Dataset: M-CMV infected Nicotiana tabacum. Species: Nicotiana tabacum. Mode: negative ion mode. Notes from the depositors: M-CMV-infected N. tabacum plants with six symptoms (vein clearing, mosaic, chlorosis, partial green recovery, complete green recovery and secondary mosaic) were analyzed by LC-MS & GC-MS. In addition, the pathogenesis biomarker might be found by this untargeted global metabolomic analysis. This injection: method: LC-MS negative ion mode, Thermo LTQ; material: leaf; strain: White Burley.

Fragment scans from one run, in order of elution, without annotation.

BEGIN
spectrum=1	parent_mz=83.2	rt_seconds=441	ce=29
        MZ  Intensity
=====================
      82.8      10000
END

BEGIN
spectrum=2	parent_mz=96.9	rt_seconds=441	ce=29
        MZ  Intensity
=====================
      52.8        267
      96.7      10000
END

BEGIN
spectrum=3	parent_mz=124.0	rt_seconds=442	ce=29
        MZ  Intensity
=====================
      61.8      10000
      78.7        979
      79.7       8774
     104.8       1194
     123.9       3975
END

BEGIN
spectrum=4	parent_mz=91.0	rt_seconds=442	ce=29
        MZ  Intensity
=====================
      89.1         71
      90.7      10000
END

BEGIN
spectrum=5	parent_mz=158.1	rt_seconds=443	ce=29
        MZ  Intensity
=====================
     111.8        181
     112.8        234
     113.9         93
     139.0        198
     158.0      10000
END

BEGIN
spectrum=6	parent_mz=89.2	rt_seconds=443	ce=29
        MZ  Intensity
=====================
      87.8        528
      88.7      10000
END

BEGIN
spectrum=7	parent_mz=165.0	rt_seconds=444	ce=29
        MZ  Intensity
=====================
      59.9        887
      73.7       2751
      74.8       1804
      75.8       1344
      83.8        865
      92.8       1407
     100.7       2219
     101.8       7539
     102.9       2128
     119.5       1627
     120.8       8057
     121.9       1242
     132.0       1521
     133.0       3347
     133.8       1295
     134.8       1337
     135.8       2389
     136.8      10000
     146.9       1466
     149.0       6011
     149.8       1078
     165.0       4434
END

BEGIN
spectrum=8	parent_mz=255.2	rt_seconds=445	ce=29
        MZ  Intensity
=====================
      96.8        637
     162.9       1150
     193.1       2201
     208.3        336
     209.1        985
     210.0        487
     211.0        335
     227.1       1207
     228.1        898
     231.8       5435
     232.4       2757
     236.9       2722
     237.5        780
     240.8       1331
     242.9       1049
     245.2       1443
     255.3      10000
END

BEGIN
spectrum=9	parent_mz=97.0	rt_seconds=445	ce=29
        MZ  Intensity
=====================
      52.6        276
      96.7      10000
END

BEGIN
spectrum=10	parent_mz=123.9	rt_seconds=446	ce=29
        MZ  Intensity
=====================
      61.6      10000
      79.1       1875
      79.7       6724
     104.1        421
     104.8        983
     105.8        433
     123.7       4421
END

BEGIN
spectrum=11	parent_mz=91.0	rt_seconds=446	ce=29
        MZ  Intensity
=====================
      60.0          6
      72.9          8
      90.7      10000
END

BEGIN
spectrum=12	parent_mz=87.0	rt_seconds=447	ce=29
        MZ  Intensity
=====================
      85.9        958
      86.8      10000
END

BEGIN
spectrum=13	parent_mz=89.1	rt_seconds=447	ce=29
        MZ  Intensity
=====================
      87.8        941
      88.8      10000
END

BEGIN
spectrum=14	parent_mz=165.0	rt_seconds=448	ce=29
        MZ  Intensity
=====================
      73.7       2573
      74.8       1604
      75.7       1378
      88.7        742
      92.7       1230
     101.0       1421
     101.9       7881
     102.9       2036
     114.8       1152
     118.8       2249
     119.9       1576
     120.9       7793
     121.8       1100
     131.9       1030
     132.9       3701
     133.9       2649
     135.0       1432
     135.9       3479
     136.9      10000
     146.8       1846
     148.8       4419
     164.9       3228
END

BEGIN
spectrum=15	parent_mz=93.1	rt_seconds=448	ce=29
        MZ  Intensity
=====================
      73.9         85
      92.8      10000
END

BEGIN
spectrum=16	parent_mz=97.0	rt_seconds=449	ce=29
        MZ  Intensity
=====================
      52.7        347
      96.9      10000
END

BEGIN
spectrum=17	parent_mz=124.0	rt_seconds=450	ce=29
        MZ  Intensity
=====================
      61.1        684
      61.7      10000
      78.8       1010
      79.6       7671
     105.0        674
     123.9       5273
END

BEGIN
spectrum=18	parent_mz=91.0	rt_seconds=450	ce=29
        MZ  Intensity
=====================
      70.9         19
      90.7      10000
END
